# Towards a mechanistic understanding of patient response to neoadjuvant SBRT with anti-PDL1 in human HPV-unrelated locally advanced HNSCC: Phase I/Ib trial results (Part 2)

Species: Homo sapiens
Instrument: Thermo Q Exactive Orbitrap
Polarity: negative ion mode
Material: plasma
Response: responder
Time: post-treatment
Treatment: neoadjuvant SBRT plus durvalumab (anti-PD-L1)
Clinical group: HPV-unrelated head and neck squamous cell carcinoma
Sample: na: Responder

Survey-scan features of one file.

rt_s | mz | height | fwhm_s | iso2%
62 | 267.073 | 4.8e4 | 2 | -
62 | 741.677 | 4.6e4 | 6 | -
62 | 330.959 | 4.5e4 | 5 | -
62 | 708.750 | 4.2e4 | 9 | -
62 | 459.818 | 4.1e4 | 5 | -
62 | 475.812 | 3.8e4 | 5 | -
62 | 373.818 | 3.1e4 | 6 | -
62 | 473.857 | 3.0e4 | 6 | -
62 | 628.757 | 2.9e4 | 6 | -
62 | 516.876 | 2.7e4 | 7 | -
62 | 353.974 | 2.5e4 | 4 | -
62 | 519.858 | 2.4e4 | 5 | -
62 | 587.731 | 2.3e4 | 7 | -
62 | 713.689 | 2.3e4 | 9 | -
62 | 187.050 | 2.0e4 | 4 | -
62 | 203.046 | 1.8e4 | 2 | -
62 | 263.031 | 1.8e4 | 3 | -
62 | 501.852 | 5.5e4 | 5 | -
62 | 374.948 | 4.4e4 | 5 | -
62 | 254.817 | 3.1e4 | 4 | -
62 | 584.767 | 2.4e4 | 7 | -
62 | 376.964 | 2.1e4 | 8 | -
62 | 339.906 | 2.1e4 | 1 | -
62 | 227.916 | 1.2e4 | 18 | -
63 | 90.008 | 2.0e5 | 1 | -
63 | 91.029 | 1.6e5 | 2 | -
63 | 66.008 | 1.3e5 | 1 | -
63 | 99.990 | 1.3e5 | 1 | -
63 | 108.019 | 1.0e5 | 43 | -
63 | 97.003 | 1.0e5 | 2 | -
63 | 124.014 | 9.9e4 | 3 | -
63 | 122.035 | 9.4e4 | 12 | -
63 | 93.008 | 9.2e4 | 31 | -
63 | 80.000 | 8.7e4 | 2 | -
63 | 96.008 | 7.0e4 | 44 | -
63 | 295.807 | 6.8e4 | 11 | -
63 | 373.940 | 6.6e4 | 5 | -
63 | 120.019 | 5.7e4 | 31 | -
63 | 109.003 | 5.6e4 | 2 | -
63 | 94.003 | 5.3e4 | 3 | -
63 | 118.003 | 4.4e4 | 1 | -
63 | 115.014 | 4.0e4 | 2 | -
63 | 121.998 | 3.4e4 | 2 | -
63 | 119.024 | 3.2e4 | 50 | -
63 | 107.011 | 2.8e4 | 2 | -
63 | 457.859 | 2.7e4 | 5 | -
63 | 83.000 | 2.4e4 | 2 | -
63 | 135.018 | 2.3e4 | 2 | -
63 | 112.003 | 2.3e4 | 42 | -
63 | 82.016 | 2.0e4 | 1 | -
63 | 702.758 | 2.0e4 | 9 | -
63 | 272.953 | 1.9e4 | 8 | -
63 | 193.910 | 6.5e4 | 47 | -
63 | 756.735 | 4.8e4 | 5 | -
63 | 127.023 | 4.0e4 | 3 | -
63 | 299.802 | 3.8e4 | 15 | -
63 | 554.853 | 2.4e4 | 3 | -
63 | 122.032 | 2.0e4 | 2 | -
63 | 310.775 | 1.1e4 | 2 | -
63 | 649.743 | 1.1e4 | 2 | -
63 | 740.758 | 3.2e4 | 7 | -
63 | 761.692 | 2.6e4 | 7 | -
63 | 288.778 | 2.4e4 | 14 | -
63 | 85.039 | 1.7e4 | 12 | -
63 | 188.905 | 1.6e4 | 3 | -
64 | 742.721 | 2.0e5 | 4 | -
64 | 696.745 | 1.8e5 | 3 | -
64 | 670.721 | 1.4e5 | 4 | -
64 | 726.743 | 9.2e4 | 3 | 20
64 | 696.716 | 9.0e4 | 3 | -
64 | 748.737 | 4.0e4 | 3 | -
64 | 231.937 | 3.2e4 | 5 | -
64 | 758.692 | 2.8e4 | 6 | -
64 | 760.693 | 2.5e4 | 9 | -
64 | 635.748 | 2.2e4 | 3 | -
64 | 860.709 | 2.1e4 | 2 | -
64 | 270.812 | 2.0e4 | 4 | -
64 | 711.742 | 1.8e4 | 3 | -
64 | 810.708 | 1.6e4 | 3 | -
64 | 210.866 | 1.2e4 | 2 | -
64 | 484.850 | 1.1e4 | 4 | -
64 | 752.681 | 9.2e3 | 2 | -
64 | 76.002 | 6.2e3 | 4 | -
64 | 702.732 | 8.5e4 | 3 | -
64 | 826.771 | 3.2e4 | 4 | -
64 | 764.702 | 2.8e4 | 2 | -
64 | 732.721 | 2.3e4 | 3 | -
64 | 650.711 | 1.9e4 | 4 | -
64 | 377.006 | 1.9e4 | 4 | -
64 | 338.769 | 1.6e4 | 2 | -
64 | 686.689 | 1.6e4 | 3 | -
64 | 199.170 | 1.0e4 | 8 | -
64 | 718.703 | 1.2e4 | 3 | -
64 | 220.887 | 1.2e4 | 41 | -
65 | 91.029 | 1.5e5 | 3 | -
65 | 143.045 | 2.1e4 | 17 | -
65 | 671.724 | 1.5e4 | 3 | -
65 | 838.844 | 1.4e4 | 2 | -
65 | 218.959 | 1.4e4 | 4 | -
65 | 210.900 | 1.4e4 | 21 | -
65 | 692.703 | 1.2e4 | 4 | -
65 | 150.953 | 1.2e4 | 9 | -
65 | 203.947 | 1.0e4 | 30 | -
65 | 170.960 | 9.9e3 | 15 | -
65 | 240.981 | 9.7e3 | 5 | -
65 | 290.945 | 9.4e3 | 5 | -
65 | 114.988 | 9.0e3 | 3 | -
65 | 770.719 | 8.3e3 | 2 | -
65 | 188.010 | 8.0e3 | 4 | -
65 | 570.752 | 8.0e3 | 5 | -
65 | 216.853 | 7.6e3 | 21 | -
65 | 207.931 | 7.1e3 | 4 | -
65 | 290.776 | 6.9e3 | 5 | -
65 | 196.842 | 1.9e5 | 15 | -
65 | 198.839 | 1.2e5 | 39 | -
65 | 84.008 | 9.7e4 | 47 | -
65 | 142.899 | 9.2e4 | 29 | -
65 | 130.982 | 8.0e4 | 10 | -
65 | 213.001 | 5.5e4 | 10 | -
65 | 246.939 | 4.0e4 | 16 | -
65 | 274.972 | 3.8e4 | 16 | -
65 | 159.978 | 3.6e4 | 10 | -
65 | 144.998 | 3.4e4 | 6 | -
65 | 162.967 | 3.4e4 | 37 | -
65 | 187.009 | 3.1e4 | 11 | -
65 | 226.830 | 3.0e4 | 4 | -
65 | 152.977 | 2.9e4 | 12 | -
65 | 208.960 | 2.9e4 | 15 | -
65 | 294.940 | 2.8e4 | 11 | -
65 | 174.991 | 2.6e4 | 10 | -
65 | 364.097 | 2.3e4 | 15 | -
65 | 164.956 | 2.2e4 | 15 | -
65 | 160.934 | 2.1e4 | 6 | -
65 | 200.836 | 2.1e4 | 9 | -
65 | 280.989 | 2.1e4 | 9 | -
65 | 226.965 | 1.9e4 | 8 | -
65 | 314.927 | 1.9e4 | 10 | -
65 | 259.007 | 1.8e4 | 14 | -
65 | 132.980 | 1.8e4 | 21 | -
65 | 261.942 | 1.8e4 | 34 | -
65 | 84.019 | 1.7e4 | 18 | -
65 | 131.983 | 1.7e4 | 5 | -
65 | 248.934 | 1.6e4 | 12 | -
65 | 289.937 | 1.6e4 | 23 | -
65 | 241.084 | 1.4e4 | 7 | -
65 | 145.097 | 1.4e4 | 9 | -
65 | 192.964 | 1.3e4 | 16 | -
65 | 223.054 | 1.3e4 | 8 | -
65 | 288.936 | 1.2e4 | 10 | -
65 | 170.056 | 1.2e4 | 39 | -
65 | 307.958 | 1.2e4 | 11 | -
65 | 218.949 | 1.1e4 | 7 | -
65 | 260.942 | 1.1e4 | 6 | -
65 | 221.958 | 1.0e4 | 10 | -
65 | 118.931 | 1.0e4 | 10 | -
65 | 206.871 | 1.0e4 | 5 | -
65 | 145.941 | 1.0e4 | 10 | -
65 | 139.014 | 9.9e3 | 39 | -
65 | 187.062 | 9.1e3 | 2 | -
65 | 173.103 | 8.9e3 | 17 | -
65 | 228.964 | 8.8e3 | 38 | -
65 | 146.045 | 8.5e3 | 39 | -
65 | 144.044 | 7.5e3 | 8 | -
66 | 293.942 | 3.1e4 | 28 | -
66 | 484.751 | 1.7e4 | 6 | -
66 | 240.910 | 1.7e4 | 37 | -
66 | 104.034 | 9.1e3 | 23 | -
66 | 148.948 | 1.5e4 | 15 | -
66 | 102.987 | 1.2e4 | 10 | -
66 | 552.837 | 1.1e4 | 3 | -
66 | 282.936 | 1.1e4 | 10 | -
66 | 136.039 | 9.9e3 | 3 | -
66 | 296.953 | 9.7e3 | 15 | -
66 | 310.931 | 9.4e3 | 15 | -
66 | 638.739 | 9.1e3 | 3 | -
66 | 99.007 | 1.4e4 | 9 | -
66 | 134.972 | 1.0e4 | 29 | -
66 | 117.003 | 7.5e3 | 11 | -
67 | 276.919 | 1.0e4 | 10 | -
67 | 226.927 | 8.0e3 | 36 | -
67 | 185.154 | 6.8e3 | 6 | -
67 | 186.953 | 6.5e3 | 3 | -
67 | 153.066 | 6.2e3 | 7 | -
68 | 118.965 | 8.0e4 | 39 | -
68 | 214.948 | 2.7e4 | 15 | -
68 | 165.041 | 1.6e4 | 22 | -
68 | 147.963 | 1.1e4 | 12 | -
68 | 95.979 | 9.2e3 | 36 | -
68 | 116.920 | 8.9e3 | 14 | -
68 | 154.927 | 8.7e3 | 14 | -
68 | 246.886 | 7.0e3 | 5 | -
68 | 142.995 | 7.0e3 | 9 | -
68 | 176.046 | 5.9e3 | 5 | -
68 | 118.925 | 1.9e4 | 6 | -
68 | 90.970 | 1.7e4 | 36 | -
68 | 270.960 | 9.3e3 | 11 | -
68 | 159.040 | 6.0e3 | 6 | -
69 | 108.936 | 6.7e3 | 10 | -
70 | 143.914 | 7.5e3 | 6 | -
70 | 106.013 | 7.0e3 | 10 | -
